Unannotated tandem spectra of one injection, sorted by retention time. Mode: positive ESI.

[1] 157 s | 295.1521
vs (above 50% of base peak): [295.1514]
s (20-50%): [102.0904, 123.1178, 237.1160]
m (5-20%): [248.1642, 203.1080, 221.1274, 203.0833, 155.1088, 219.0999, 203.0467, 209.0787, 215.0167, 223.0598]

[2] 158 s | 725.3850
vs (above 50% of base peak): [725.3846]
s (20-50%): [645.3678, 601.3355, 277.1432, 159.0923, 427.7169, 312.1331, 659.8058, 391.0306]
m (5-20%): [251.1541, 646.3729, 709.2002, 402.8343, 546.8807]

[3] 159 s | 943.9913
vs (above 50% of base peak): [943.9968]
m (5-20%): [374.1509, 135.0078, 789.7311, 523.2125, 84.0453, 134.9222, 195.0998, 356.9899, 694.9495, 130.0657, 686.0713, 880.3382, 875.1138]

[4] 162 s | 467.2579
vs (above 50% of base peak): [86.0971, 132.1047]
s (20-50%): [129.1054]
m (5-20%): [87.0994, 216.1151, 159.0907, 133.0910, 184.0734, 378.1889, 130.0645, 365.6890, 142.0700, 465.2182, 181.0254]

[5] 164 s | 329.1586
vs (above 50% of base peak): [329.1589]
s (20-50%): [185.1156, 255.1204, 123.0442]
m (5-20%): [197.0881, 327.1942, 125.0240, 144.0864, 271.1100, 151.1177, 237.1087, 137.0542, 121.1085, 255.1023]

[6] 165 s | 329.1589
vs (above 50% of base peak): [329.1598]
s (20-50%): [137.0576, 327.1684]
m (5-20%): [255.0139, 267.1289, 125.0910, 123.0417, 304.1827, 327.1389, 280.0584, 313.0169, 97.0647, 116.0685, 251.0678]

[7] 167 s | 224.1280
vs (above 50% of base peak): [224.1310]
m (5-20%): [181.1329, 82.0563, 111.9707, 150.1013, 87.1029, 163.1294, 181.0668, 83.0495, 105.0688, 164.9702, 176.9314, 141.9612, 165.0913]

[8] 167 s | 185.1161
vs (above 50% of base peak): [185.1154]
s (20-50%): [84.9600]
m (5-20%): [125.9866, 144.0579, 163.9678, 156.9715, 157.1307, 100.0766, 127.0743, 138.1042, 146.9605, 138.1313, 161.0070, 156.1326]

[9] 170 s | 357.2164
vs (above 50% of base peak): [357.2162, 250.1559]
s (20-50%): [143.0952, 216.1270]
m (5-20%): [123.1173, 159.0667, 202.1064, 115.0386, 145.0496, 324.2125, 355.1910, 115.0673, 140.1426, 175.0329]

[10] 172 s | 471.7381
vs (above 50% of base peak): [86.0980, 296.1496]
s (20-50%): [195.0836, 84.0852, 87.1002, 110.0725, 194.0988, 458.2500]
m (5-20%): [225.1132, 278.1260, 115.0461, 341.1687, 217.0833, 296.9981]

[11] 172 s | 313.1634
vs (above 50% of base peak): [313.1663]
s (20-50%): [130.0656]
m (5-20%): [147.1211, 311.1372, 308.0839, 99.0831, 195.0944, 177.0933, 239.1268, 181.0818, 191.9757, 171.1025, 237.1166, 81.0716]

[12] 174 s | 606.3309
vs (above 50% of base peak): [606.3300]
s (20-50%): [531.7834, 440.7324, 324.0604]
m (5-20%): [443.0114, 173.1288, 390.2296, 277.1418, 353.1686, 159.0993, 330.1673, 407.2597, 209.1577, 405.7067]

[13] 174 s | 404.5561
vs (above 50% of base peak): [86.0968, 132.1030, 159.0938]
s (20-50%): [87.1002]
m (5-20%): [160.0956, 225.1741, 204.1306, 130.0671, 297.1664, 379.2598, 322.8309, 362.1865, 361.6882, 246.1076]

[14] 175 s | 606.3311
vs (above 50% of base peak): [606.3287]
s (20-50%): [159.0930]
m (5-20%): [407.2503, 531.7746, 603.1822, 405.2135, 86.0998, 484.2771, 484.2388, 396.1992, 391.2107, 113.0697, 258.1067, 211.1360]

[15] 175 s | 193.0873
vs (above 50% of base peak): [146.0607]
s (20-50%): [150.0560, 177.0529, 132.0415]
m (5-20%): [132.0021, 99.0093, 181.0730, 134.9517, 150.0168, 160.9926, 153.0939, 177.0870, 102.9575, 164.9789]

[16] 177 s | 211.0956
vs (above 50% of base peak): [211.0963]
m (5-20%): [126.9991, 193.0556, 127.1144, 193.1288, 87.0418, 97.1020, 173.0153, 124.0426, 111.0831, 115.0733, 155.0611, 107.0697, 109.1037]

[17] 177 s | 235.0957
vs (above 50% of base peak): [235.0948]
s (20-50%): [120.0484]
m (5-20%): [192.0860, 138.0461, 134.0993, 165.0665, 118.9196, 191.0224, 132.8900, 218.9641, 107.0858, 146.0622, 163.9640, 205.1192]

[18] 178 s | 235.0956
vs (above 50% of base peak): [235.0964]
s (20-50%): [134.0984, 119.0857, 107.0880]
m (5-20%): [192.8765, 135.0762, 151.0559, 167.0237, 131.9745, 187.0397, 218.0288, 86.9930, 195.0944, 217.0687]

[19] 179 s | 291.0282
vs (above 50% of base peak): [291.0300]
m (5-20%): [188.0887, 198.9214, 160.0535, 249.1794, 163.0329, 202.1088, 209.0371, 211.0679, 170.0951, 174.9906, 187.0619, 253.2028, 95.0496]

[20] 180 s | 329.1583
vs (above 50% of base peak): [329.1597]
m (5-20%): [189.0944, 132.0571, 107.0882, 139.0285, 259.0571, 255.1260, 274.9275, 283.2022, 169.0221, 183.0590, 327.0566, 123.0481, 160.9969]

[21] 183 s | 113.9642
vs (above 50% of base peak): [113.9639]
m (5-20%): [95.0477, 79.0200]

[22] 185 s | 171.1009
vs (above 50% of base peak): [171.0994]
m (5-20%): [109.1018, 131.9312, 137.0555, 155.9711, 132.0021, 128.9842, 154.0853, 129.0922, 141.9821, 94.9807, 89.0712, 111.0805, 150.0141]

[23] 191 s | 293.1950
vs (above 50% of base peak): [211.1312, 279.6883, 293.1916, 212.0971, 230.1061, 248.1150]
s (20-50%): [220.1340, 202.1268, 194.0864, 257.1185, 171.0731]
m (5-20%): [280.1917, 231.1125, 278.1552]

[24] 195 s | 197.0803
vs (above 50% of base peak): [197.0778]
s (20-50%): [137.0944]
m (5-20%): [139.0766, 138.0602, 156.9670, 137.0590, 95.0492, 181.1280, 154.9654, 109.0663, 90.0620, 121.0636, 143.0378, 140.9489]

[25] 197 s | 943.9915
vs (above 50% of base peak): [943.9925]
m (5-20%): [358.8438, 599.0361, 449.9795, 583.2244, 586.5751, 393.0783, 173.0106, 665.0806, 704.2369, 661.1547, 340.2368, 714.6315, 195.1030]

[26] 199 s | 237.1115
vs (above 50% of base peak): [237.1108]
m (5-20%): [173.0495, 129.0909, 93.0739, 195.1000, 201.1422, 176.9361, 182.1259, 197.1535, 207.0291, 195.0192, 123.0836, 178.0912, 191.0375]

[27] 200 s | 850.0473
vs (above 50% of base peak): [807.9980]
m (5-20%): [809.0112, 175.9884, 614.6166, 846.6445, 248.9206, 324.6751, 330.9352, 429.5130, 411.9437, 298.8552, 389.0125, 191.0868, 240.0838]

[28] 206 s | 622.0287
vs (above 50% of base peak): [622.0287]
m (5-20%): [540.0123, 393.9749, 558.0182, 455.9870, 246.9240, 477.9844]
w (below 5%): [475.9919, 232.9169, 351.9641, 588.2825, 302.1222, 329.9599, 267.9406]

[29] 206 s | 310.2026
vs (above 50% of base peak): [310.2063]
m (5-20%): [251.1261, 105.0721, 157.0497, 291.1190, 93.0682, 144.0972, 302.1422, 183.1030, 257.0723, 274.0931, 85.0266, 201.1323, 268.1396]

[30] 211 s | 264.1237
vs (above 50% of base peak): [205.1394, 81.0707, 209.0677, 173.0150, 97.1031, 206.1425, 246.0891, 128.0538, 125.0166, 191.0687, 202.0590, 82.9451, 135.0141, 151.0359]

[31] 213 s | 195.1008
vs (above 50% of base peak): [195.1004, 167.0678, 138.0664, 169.1624]
s (20-50%): [152.9345, 154.9726, 111.9755, 150.9941, 137.0973, 141.9752, 170.9725, 181.0246, 123.0807, 168.0771]

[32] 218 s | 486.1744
vs (above 50% of base peak): [310.1432]
s (20-50%): [311.1445, 486.1717]
m (5-20%): [328.1457, 312.1548, 306.0634, 288.1652, 423.2432, 296.9615, 483.2994, 329.1585, 131.0464, 287.0346, 352.1721]

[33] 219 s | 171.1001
vs (above 50% of base peak): [171.1010]
s (20-50%): [155.1141]
m (5-20%): [118.0171, 88.9549, 150.1125, 109.0993, 116.9687, 100.9916, 113.9635]
w (below 5%): [130.0539]

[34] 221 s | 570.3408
vs (above 50% of base peak): [184.0746, 570.3440]
s (20-50%): [104.1077]
m (5-20%): [553.3365, 552.3176, 412.2114, 185.0766, 125.0004, 86.0986, 332.1339, 568.3052, 567.2724, 353.9581, 343.0454]

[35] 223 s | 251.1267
vs (above 50% of base peak): [251.1290]
m (5-20%): [233.1664, 149.0102, 242.1721, 147.1190, 218.9675, 184.0352, 186.0978, 121.0988, 164.9110, 133.1046]
w (below 5%): [160.0462, 224.0317, 175.0151]

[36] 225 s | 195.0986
vs (above 50% of base peak): [195.0974, 135.0477]
s (20-50%): [89.0606, 161.0094, 153.0107, 177.1179]
m (5-20%): [114.9704, 134.9660, 144.9070, 151.1142, 138.0646, 154.1230, 109.9604, 172.9845]

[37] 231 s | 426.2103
vs (above 50% of base peak): [426.2055]
s (20-50%): [250.1823]
m (5-20%): [206.1485, 195.1006, 287.0870, 217.0312, 295.1438, 185.0512, 368.1600, 385.1974, 208.0352, 270.0937, 317.2059, 115.0413]

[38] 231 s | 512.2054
vs (above 50% of base peak): [512.2024]
s (20-50%): [494.2000, 425.1760]
m (5-20%): [301.1278, 412.2855, 88.0761, 337.2307, 137.0599, 217.0943, 299.0909, 161.1396, 322.1107, 385.1456, 324.1673]

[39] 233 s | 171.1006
vs (above 50% of base peak): [171.1003]
m (5-20%): [128.9550, 84.9597, 90.9026, 148.0677, 149.9382, 132.0048, 157.0168, 157.0764, 84.0584, 155.0785, 154.0868, 151.9466, 100.9858]

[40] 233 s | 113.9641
vs (above 50% of base peak): [113.9638]
m (5-20%): [108.0147, 90.9489]
w (below 5%): [95.0486]

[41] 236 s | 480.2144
vs (above 50% of base peak): [302.1740, 480.2146, 299.1440, 194.0828, 287.1412, 227.1196]
s (20-50%): [152.0690, 201.0569, 288.1439, 287.0567, 271.1349, 270.1151]
m (5-20%): [300.1361, 272.1226]

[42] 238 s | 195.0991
vs (above 50% of base peak): [135.0462, 138.0658, 195.0985]
s (20-50%): [137.0415, 177.1332, 84.9666, 172.9779, 147.0619, 165.0810, 84.9361, 113.9650, 121.0624, 177.0320, 110.0733]

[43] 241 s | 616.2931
vs (above 50% of base peak): [184.0745, 518.3286, 104.1087]
s (20-50%): [519.3258]
m (5-20%): [536.3318, 616.2961, 332.1156, 500.3160, 282.2456, 361.0027, 293.0801, 356.8810, 540.0012, 613.3616]

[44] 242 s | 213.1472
vs (above 50% of base peak): [213.1485]
m (5-20%): [125.9864, 131.9329, 201.0410, 93.0717, 195.1423]
w (below 5%): [172.0956, 81.0584, 190.9977, 166.1212, 126.9958, 152.9322, 157.0718, 170.0448]

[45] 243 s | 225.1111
vs (above 50% of base peak): [225.1089]
m (5-20%): [200.0984, 209.1558, 223.1063, 81.0710, 161.0739, 223.0640, 145.1052, 161.9687, 133.1001, 139.0746, 159.9711, 123.0821, 141.9557]

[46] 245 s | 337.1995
vs (above 50% of base peak): [337.1980]
m (5-20%): [197.0817, 335.1104, 335.1764, 261.1512, 267.0779, 279.1613, 243.1095, 184.0691, 299.3068, 289.9522, 292.2078, 304.2274, 258.2823]

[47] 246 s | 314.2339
vs (above 50% of base peak): [85.0292, 151.0789, 271.0523, 277.1748, 147.1248]
s (20-50%): [107.0886, 312.1834, 207.0337, 231.0544, 169.0848, 276.0961, 151.1132, 253.1402, 84.9620]

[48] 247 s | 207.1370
vs (above 50% of base peak): [207.1387]
s (20-50%): [133.0654, 191.0741]
m (5-20%): [198.0235, 140.9614, 143.9920, 148.0878, 135.0815, 135.0455, 188.0235, 149.0608, 135.9819, 112.0423, 147.0802]

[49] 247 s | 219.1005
vs (above 50% of base peak): [219.1022]
m (5-20%): [133.0653, 133.9668, 128.0636, 201.0899, 189.1613, 196.9422, 211.0069, 118.9427, 171.1358, 199.0384, 159.1178, 148.0743]
w (below 5%): [132.8356]

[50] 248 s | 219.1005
vs (above 50% of base peak): [219.1008]
m (5-20%): [133.0667, 177.0078, 113.0613, 199.0798, 109.0917, 130.0773, 131.0019, 149.0132, 131.0834, 200.0757, 136.0902, 147.1159, 162.0107]

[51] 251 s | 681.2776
vs (above 50% of base peak): [299.1389]
s (20-50%): [429.1651, 300.1379]
m (5-20%): [285.1249, 351.1407, 482.2106, 529.2548, 286.1237, 226.1113, 669.3099, 358.9382, 430.1702, 411.1634, 281.0002]

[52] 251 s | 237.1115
vs (above 50% of base peak): [237.1119]
m (5-20%): [196.9979, 215.0074, 145.0621, 194.0863, 143.1063, 119.0368, 170.0271, 206.1212, 125.0211, 205.1143, 194.9671, 212.9252, 124.0774]

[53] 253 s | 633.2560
vs (above 50% of base peak): [345.1490, 633.2594]
s (20-50%): [270.1171, 346.1560, 269.1258]
m (5-20%): [345.0966, 317.1589, 213.1039, 227.0972, 184.0735, 215.1799, 243.1153, 268.0957, 287.1118]

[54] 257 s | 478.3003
vs (above 50% of base peak): [478.2978, 380.3304]
s (20-50%): [398.3412]
m (5-20%): [381.3432, 464.3183, 331.1876, 382.3589, 445.0023, 279.1706, 300.1541, 326.0486, 342.8924, 258.1270, 354.0436]

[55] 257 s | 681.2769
vs (above 50% of base peak): [299.1410, 461.1487]
s (20-50%): [443.1436, 479.1662, 429.1602, 681.2853, 529.2184, 647.2507, 245.0974, 196.1011, 376.0880, 528.0100]
m (5-20%): [462.1898, 190.0853]

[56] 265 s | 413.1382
vs (above 50% of base peak): [142.9388]
s (20-50%): [157.0996]
m (5-20%): [185.1261, 337.2619, 298.0732, 379.1836, 323.1559, 133.0700, 348.1770, 214.0246, 187.1434, 334.9775, 352.0521, 305.2168]

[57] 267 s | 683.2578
vs (above 50% of base peak): [529.2086, 190.0863, 629.2230, 333.1497, 317.1174, 461.1502, 479.1673]
s (20-50%): [548.2208, 647.2394, 315.1021, 547.2226, 162.0929, 271.1101, 134.0597]

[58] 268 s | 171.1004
vs (above 50% of base peak): [171.1007]
m (5-20%): [131.0010, 115.0747, 111.1190, 129.9794]
w (below 5%): [149.9415, 131.9294, 105.0085, 145.1131, 152.9568, 111.0774, 133.0552, 129.9334, 165.0057]

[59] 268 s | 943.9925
vs (above 50% of base peak): [943.9946]
m (5-20%): [643.9825, 375.9168, 529.1982, 789.5259, 227.0808, 836.7028, 357.0226, 448.1948, 706.6391, 921.5026, 248.9228, 639.1815, 354.0746]

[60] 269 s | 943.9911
vs (above 50% of base peak): [943.9937]
m (5-20%): [499.0072, 571.3622, 445.2436, 723.2365, 187.1108, 849.9174, 448.9463, 517.2395, 395.2068, 478.9473, 876.0376, 329.7845, 366.0839]

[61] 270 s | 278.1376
vs (above 50% of base peak): [278.1355]
m (5-20%): [187.0758, 236.0843, 225.0432, 156.8911, 223.0947, 216.0706, 143.0907, 183.1097, 239.0408, 177.1116, 235.1936, 235.9423, 148.1115]

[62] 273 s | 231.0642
vs (above 50% of base peak): [231.0643]
s (20-50%): [167.1436, 193.1283, 207.0275]
m (5-20%): [162.0069, 123.1156, 195.1378, 148.0891, 207.1407, 129.9628, 132.0982, 179.1443, 219.1166, 213.1496]

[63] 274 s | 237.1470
vs (above 50% of base peak): [237.1472]
s (20-50%): [206.0905, 142.9907, 167.0321, 182.9260, 184.0791, 101.9879]
m (5-20%): [149.0261, 84.9614, 165.0739, 181.0951, 235.1380, 113.9641, 212.9555]

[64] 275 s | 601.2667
vs (above 50% of base peak): [299.1421, 300.1466, 184.0733]
s (20-50%): [303.1301]
m (5-20%): [241.1351, 564.3098, 168.9503, 225.1020, 601.2661, 239.1187, 213.1345, 263.1087, 125.0029, 301.1454]

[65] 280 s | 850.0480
vs (above 50% of base peak): [807.9992]
s (20-50%): [850.0402, 808.9953]
m (5-20%): [571.2673, 304.8814, 449.2971, 627.0469, 193.0532, 696.0031, 631.3085, 319.0467, 379.2106, 756.0929, 510.9944]

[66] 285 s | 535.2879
vs (above 50% of base peak): [359.2562, 535.2833]
s (20-50%): [154.9309]
m (5-20%): [313.0489, 361.2345, 532.8618, 372.4326, 248.9277, 360.2437, 155.1042, 241.2672, 124.1185, 181.0876, 235.0278]

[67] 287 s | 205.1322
vs (above 50% of base peak): [205.1346]
s (20-50%): [192.0510, 183.0447, 97.9912]
m (5-20%): [145.1249, 203.0726, 178.1268, 111.0814, 133.9691, 171.1026, 199.0663, 169.0866, 162.0008]
w (below 5%): [95.0509]

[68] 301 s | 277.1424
vs (above 50% of base peak): [277.1423]
m (5-20%): [219.0605, 201.0468, 173.0511, 237.1053]
w (below 5%): [201.0964, 159.1664, 133.0986, 192.9839, 125.0589, 137.0981, 171.0381, 261.2016, 83.0194]

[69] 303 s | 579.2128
vs (above 50% of base peak): [301.0763, 184.0741]
s (20-50%): [576.3275, 104.1088, 403.1789, 577.3312]
m (5-20%): [385.1734, 558.3146, 421.2182, 302.0805, 337.1136, 267.1244, 319.0960, 387.2715]

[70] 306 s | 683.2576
vs (above 50% of base peak): [299.1374, 429.1644, 629.2274, 315.0954]
s (20-50%): [547.2222, 333.1475, 529.2166, 172.0696, 281.0868, 240.1405, 215.0799, 647.2462, 271.1129, 630.2192]

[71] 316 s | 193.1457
vs (above 50% of base peak): [83.0736]
s (20-50%): [135.0469]
m (5-20%): [82.0663, 80.9932, 116.0048, 156.0393, 161.0837, 144.0731, 149.0241, 181.0125, 113.9636, 171.0254, 123.9674, 90.9027]

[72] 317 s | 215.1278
vs (above 50% of base peak): [105.0564]
s (20-50%): [123.0629, 198.9868, 129.0038]
m (5-20%): [173.9391, 111.0801, 81.0690, 162.1362, 191.0019, 106.0639, 129.0688, 145.0192, 84.9594, 111.1145]

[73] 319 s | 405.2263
vs (above 50% of base peak): [405.2255]
m (5-20%): [93.0716, 314.1382, 195.0312, 229.1550, 123.0450, 156.0685, 91.0550, 403.1448, 110.1041, 211.1020, 351.2597, 370.1483, 384.8710]

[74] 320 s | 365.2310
vs (above 50% of base peak): [365.2336]
s (20-50%): [330.2160, 137.0618, 181.1677, 191.1436, 347.2268, 143.0823, 363.2219, 115.0735, 201.0916, 157.0980, 231.1789, 281.1965, 205.0919]

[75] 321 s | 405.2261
vs (above 50% of base peak): [405.2263]
m (5-20%): [300.2028, 403.2187, 83.0869, 125.0350, 182.0525, 196.1085]
w (below 5%): [373.0378, 344.1782, 217.1159, 335.1420, 233.0117, 143.0863, 297.0894]

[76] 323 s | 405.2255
vs (above 50% of base peak): [405.2272]
m (5-20%): [344.1887, 403.2102, 211.1169, 317.0830, 342.0028, 299.2193, 233.0782]
w (below 5%): [277.0863, 330.0397, 105.0693, 260.0516, 267.0817, 265.0135]

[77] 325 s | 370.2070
vs (above 50% of base peak): [370.2099]
s (20-50%): [355.2621, 105.0680, 368.2073, 195.1403]
m (5-20%): [246.9990, 81.0698, 96.0532, 161.0962, 324.2004, 135.1158, 151.1112, 132.0111, 161.1291]

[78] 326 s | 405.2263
vs (above 50% of base peak): [405.2260]
s (20-50%): [403.2133]
m (5-20%): [265.1357, 223.0748, 81.0742, 220.9654, 277.0984, 210.0832, 311.8680, 356.3746, 145.1034, 209.0838, 238.1561, 310.9293]

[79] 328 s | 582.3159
vs (above 50% of base peak): [297.1250]
s (20-50%): [104.1083, 582.3153, 299.1339, 580.2996]
m (5-20%): [523.2375, 102.0663, 210.1181, 133.0846, 580.2508, 521.2259, 298.1388, 237.1048, 221.1385]

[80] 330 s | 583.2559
vs (above 50% of base peak): [297.1250, 583.2602]
s (20-50%): [184.0747, 499.2498, 104.1072, 124.0811, 209.1050]
m (5-20%): [566.3340, 581.3688, 133.0862, 558.3210, 523.2495, 89.0627, 123.0787]

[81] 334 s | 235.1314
vs (above 50% of base peak): [235.1300]
m (5-20%): [232.0454, 91.0550, 189.1410, 208.0240, 195.1293]
w (below 5%): [150.1322, 123.0814, 150.9653, 153.1505, 195.0987, 167.1483, 191.0407]

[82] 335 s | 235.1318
vs (above 50% of base peak): [235.1302]
m (5-20%): [233.0889, 191.0715, 130.0800, 128.9882, 119.0867, 192.1015, 97.0635, 210.0892, 194.9864, 214.8555, 181.0899, 151.9429]
w (below 5%): [123.1156]

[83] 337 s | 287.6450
vs (above 50% of base peak): [162.9486, 184.0757, 279.1401, 109.1017, 125.0053, 180.9624]
s (20-50%): [259.1188, 112.9960, 81.0698, 104.1083, 86.0981, 251.2417, 252.9562, 228.2329]

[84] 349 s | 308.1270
vs (above 50% of base peak): [308.1266]
s (20-50%): [184.0732, 306.1497, 172.0625]
m (5-20%): [224.1071, 211.0011, 249.0770, 269.1080, 240.1033, 110.0717, 251.0401, 124.9993, 172.9686, 247.9770]

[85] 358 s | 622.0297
vs (above 50% of base peak): [622.0267]
m (5-20%): [540.0121, 287.9473, 247.9358]
w (below 5%): [246.0092, 311.9745, 558.0502, 288.9211, 303.1937, 204.9777, 415.9741, 558.0173, 137.0574, 212.9103]

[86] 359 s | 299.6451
vs (above 50% of base peak): [162.9507, 217.1171, 211.0903, 229.0887, 131.0855]
s (20-50%): [157.1049, 241.1705, 227.0734, 240.1001, 266.1979, 148.0890, 172.9532, 173.1311, 230.9898]

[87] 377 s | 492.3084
vs (above 50% of base peak): [490.2902, 492.3057, 184.0765]
s (20-50%): [285.2457, 104.1048, 431.2218, 146.9824]
m (5-20%): [86.1020, 437.1919, 313.0990, 123.1202, 301.1745, 439.3178, 311.2428]

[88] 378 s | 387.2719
vs (above 50% of base peak): [387.2720]
w (below 5%): [143.0920, 273.9901, 333.2863, 241.2047, 217.1379, 267.0478, 335.2138, 290.0177, 109.0996, 167.0979, 166.1345, 321.8896, 115.0562]

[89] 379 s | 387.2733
vs (above 50% of base peak): [387.2753]
w (below 5%): [289.1594, 133.0314, 274.1314, 279.0157, 196.9749, 79.0528, 283.1257, 157.1019, 215.1752, 255.1458, 344.2066, 183.0638, 213.1239]

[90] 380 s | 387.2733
vs (above 50% of base peak): [387.2725]
m (5-20%): [241.0305, 317.2161, 199.1253, 355.2896, 199.0153, 385.2088, 247.1309, 204.1799]
w (below 5%): [173.0180, 305.2090, 359.6889, 215.1424, 349.2755]

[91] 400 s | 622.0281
vs (above 50% of base peak): [622.0282]
m (5-20%): [184.0758, 245.9337, 477.9854, 540.0139, 104.1098]
w (below 5%): [224.9189, 506.2367, 124.9994, 411.3323, 309.2145, 275.0340, 287.9589, 364.1636]

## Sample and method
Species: Homo sapiens
MS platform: maXis 4G
Preparation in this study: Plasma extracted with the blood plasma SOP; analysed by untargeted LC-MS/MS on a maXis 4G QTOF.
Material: blood plasma
Clinical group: healthy
Title: Nobel twin study blood plasma
Tags: blood, serum, twins, NAFLD, Cirrhosis
MassIVE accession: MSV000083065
